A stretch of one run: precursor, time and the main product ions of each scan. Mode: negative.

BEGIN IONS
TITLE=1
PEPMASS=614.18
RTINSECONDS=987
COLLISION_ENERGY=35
499.76 51
523.67 50
545.68 66
551.80 96
567.84 64
569.74 59
570.91 28
591.64 100
595.86 61
598.83 73
END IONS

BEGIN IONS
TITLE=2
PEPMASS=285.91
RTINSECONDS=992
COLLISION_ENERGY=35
239.92 100
241.83 7
247.97 7
END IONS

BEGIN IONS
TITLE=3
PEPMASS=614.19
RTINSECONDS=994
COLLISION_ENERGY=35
305.88 6
507.83 44
539.76 11
552.06 6
569.99 8
573.87 7
582.38 31
596.12 29
596.77 100
END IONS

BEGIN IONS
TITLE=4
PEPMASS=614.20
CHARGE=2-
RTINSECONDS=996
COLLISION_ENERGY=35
526.29 41
567.98 14
569.88 12
572.86 13
595.69 16
605.49 100
615.78 65
1166.60 27
END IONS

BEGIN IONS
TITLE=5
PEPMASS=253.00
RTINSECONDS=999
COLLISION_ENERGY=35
207.09 100
209.11 5
END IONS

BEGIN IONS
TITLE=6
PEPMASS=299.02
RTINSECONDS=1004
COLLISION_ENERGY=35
253.06 100
281.21 2
END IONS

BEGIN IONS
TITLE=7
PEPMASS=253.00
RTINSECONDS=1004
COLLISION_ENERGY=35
207.04 100
235.02 3
END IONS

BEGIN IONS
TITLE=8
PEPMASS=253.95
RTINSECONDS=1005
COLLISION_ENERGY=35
151.95 5
184.89 5
207.05 36
208.09 100
208.98 11
210.18 17
217.93 70
236.06 63
END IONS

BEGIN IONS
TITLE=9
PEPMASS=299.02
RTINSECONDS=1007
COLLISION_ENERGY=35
207.02 2
253.02 100
END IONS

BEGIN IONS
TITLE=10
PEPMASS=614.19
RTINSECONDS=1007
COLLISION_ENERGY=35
466.94 12
541.23 30
549.82 26
551.86 10
557.23 45
568.14 100
568.81 6
585.76 33
596.04 32
596.67 30
END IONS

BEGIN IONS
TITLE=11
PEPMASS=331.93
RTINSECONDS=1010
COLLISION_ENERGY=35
236.04 5
239.88 12
285.99 100
304.08 3
315.97 5
END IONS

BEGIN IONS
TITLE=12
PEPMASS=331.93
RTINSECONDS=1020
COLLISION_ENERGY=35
240.00 12
245.14 6
285.96 100
287.88 3
295.85 4
303.67 3
313.81 6
END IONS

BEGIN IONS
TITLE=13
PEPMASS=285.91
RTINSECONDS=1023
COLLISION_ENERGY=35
211.86 2
214.05 2
239.90 100
241.91 5
END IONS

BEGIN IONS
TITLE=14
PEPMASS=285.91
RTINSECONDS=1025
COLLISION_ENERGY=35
201.29 3
239.94 100
241.88 9
268.13 2
269.87 3
END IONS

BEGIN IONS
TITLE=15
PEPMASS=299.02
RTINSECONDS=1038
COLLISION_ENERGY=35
253.01 100
254.96 5
END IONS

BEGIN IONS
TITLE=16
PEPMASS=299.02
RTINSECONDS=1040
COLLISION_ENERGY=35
207.14 3
253.03 100
255.04 6
281.17 3
END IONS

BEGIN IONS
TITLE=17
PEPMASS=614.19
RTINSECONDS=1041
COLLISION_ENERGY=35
525.91 17
541.18 30
546.14 22
546.86 43
567.74 100
569.12 28
599.70 44
606.10 47
612.02 18
END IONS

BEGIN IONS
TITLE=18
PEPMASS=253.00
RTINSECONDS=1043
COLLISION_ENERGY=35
207.03 100
209.09 3
234.90 2
END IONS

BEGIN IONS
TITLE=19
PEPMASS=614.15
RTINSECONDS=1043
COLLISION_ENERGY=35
461.45 6
549.77 20
551.70 100
557.83 19
567.57 20
571.08 6
587.94 7
591.20 30
595.36 21
600.26 16
END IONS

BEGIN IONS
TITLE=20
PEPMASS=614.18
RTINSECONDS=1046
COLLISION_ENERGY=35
525.68 15
567.85 33
569.30 100
570.22 8
580.93 67
592.77 22
596.55 13
614.52 6
END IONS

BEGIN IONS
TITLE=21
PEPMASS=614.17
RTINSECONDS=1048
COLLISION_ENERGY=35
303.00 70
502.80 14
511.92 62
523.92 28
557.94 24
567.72 12
569.18 100
591.10 34
595.78 15
604.83 51
605.75 25
END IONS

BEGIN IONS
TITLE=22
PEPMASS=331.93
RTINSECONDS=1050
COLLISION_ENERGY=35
217.84 6
227.98 3
239.95 3
285.95 100
288.00 5
303.77 6
313.63 2
END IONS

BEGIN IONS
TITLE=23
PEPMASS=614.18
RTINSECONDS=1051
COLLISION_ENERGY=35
540.77 100
559.15 41
567.79 59
570.06 12
571.85 16
592.45 50
END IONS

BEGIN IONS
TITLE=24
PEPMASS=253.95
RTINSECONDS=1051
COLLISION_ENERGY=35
207.04 47
207.98 100
209.14 3
210.13 4
216.05 11
217.93 79
224.20 6
234.52 3
236.01 66
244.42 14
END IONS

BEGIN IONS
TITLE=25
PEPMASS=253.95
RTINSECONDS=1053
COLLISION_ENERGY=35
164.99 3
166.19 8
190.95 7
191.90 2
207.14 16
208.05 100
209.12 7
217.88 59
228.20 2
236.01 26
236.92 5
END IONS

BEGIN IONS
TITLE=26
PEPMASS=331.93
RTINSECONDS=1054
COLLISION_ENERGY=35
200.06 3
217.80 2
228.13 2
236.14 6
240.00 5
285.98 100
287.38 6
288.09 3
295.95 9
303.71 10
314.05 7
END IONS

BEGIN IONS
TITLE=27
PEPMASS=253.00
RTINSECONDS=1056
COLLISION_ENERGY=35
207.02 100
END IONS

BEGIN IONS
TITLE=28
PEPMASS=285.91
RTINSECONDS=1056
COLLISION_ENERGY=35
224.07 2
240.01 100
241.87 8
248.06 3
257.96 10
END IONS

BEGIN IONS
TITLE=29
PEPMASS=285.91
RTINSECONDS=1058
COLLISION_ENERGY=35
197.99 2
233.85 2
239.96 100
241.95 12
267.32 4
270.88 2
END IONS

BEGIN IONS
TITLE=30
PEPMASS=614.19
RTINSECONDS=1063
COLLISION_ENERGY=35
499.65 14
542.37 21
553.16 18
568.94 19
595.71 100
596.79 6
END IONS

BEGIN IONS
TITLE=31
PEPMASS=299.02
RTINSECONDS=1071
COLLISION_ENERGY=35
253.08 100
255.06 4
269.21 2
END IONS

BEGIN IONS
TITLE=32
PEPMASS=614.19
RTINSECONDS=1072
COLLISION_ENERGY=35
523.81 37
542.49 11
546.16 20
567.93 18
569.13 51
590.88 17
604.95 100
END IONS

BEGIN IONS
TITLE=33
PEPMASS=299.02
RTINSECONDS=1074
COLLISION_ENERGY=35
253.14 100
254.75 3
END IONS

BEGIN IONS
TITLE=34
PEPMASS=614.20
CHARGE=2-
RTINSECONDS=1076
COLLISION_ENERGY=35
523.59 30
525.04 24
549.96 8
567.33 36
568.12 30
570.56 75
578.83 12
590.95 8
595.80 79
615.89 14
623.36 100
624.87 19
END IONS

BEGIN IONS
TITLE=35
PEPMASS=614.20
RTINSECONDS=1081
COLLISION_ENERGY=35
357.11 100
393.00 16
496.45 61
546.19 15
560.08 11
590.79 19
594.28 20
596.93 19
END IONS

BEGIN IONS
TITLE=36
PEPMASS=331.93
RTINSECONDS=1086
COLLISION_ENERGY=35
235.80 2
240.02 10
243.32 3
285.99 100
287.76 4
303.69 6
323.48 11
END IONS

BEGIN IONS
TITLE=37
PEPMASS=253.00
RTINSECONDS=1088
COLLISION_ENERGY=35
206.98 100
END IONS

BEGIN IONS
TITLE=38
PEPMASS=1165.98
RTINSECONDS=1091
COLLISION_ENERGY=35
1006.19 100
END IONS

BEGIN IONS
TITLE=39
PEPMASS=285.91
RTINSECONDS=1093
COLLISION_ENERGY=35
198.01 4
213.78 2
239.96 100
241.01 4
242.11 7
256.12 2
END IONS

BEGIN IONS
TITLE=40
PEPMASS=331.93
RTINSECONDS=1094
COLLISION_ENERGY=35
215.96 3
217.30 3
235.92 4
237.82 3
239.96 20
256.40 3
285.98 100
303.93 19
316.11 5
END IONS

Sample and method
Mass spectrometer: LTQ-FT (Thermo Fisher Scientific)
Run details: blank or medium control
Dataset: LC-MS analysis of parsley
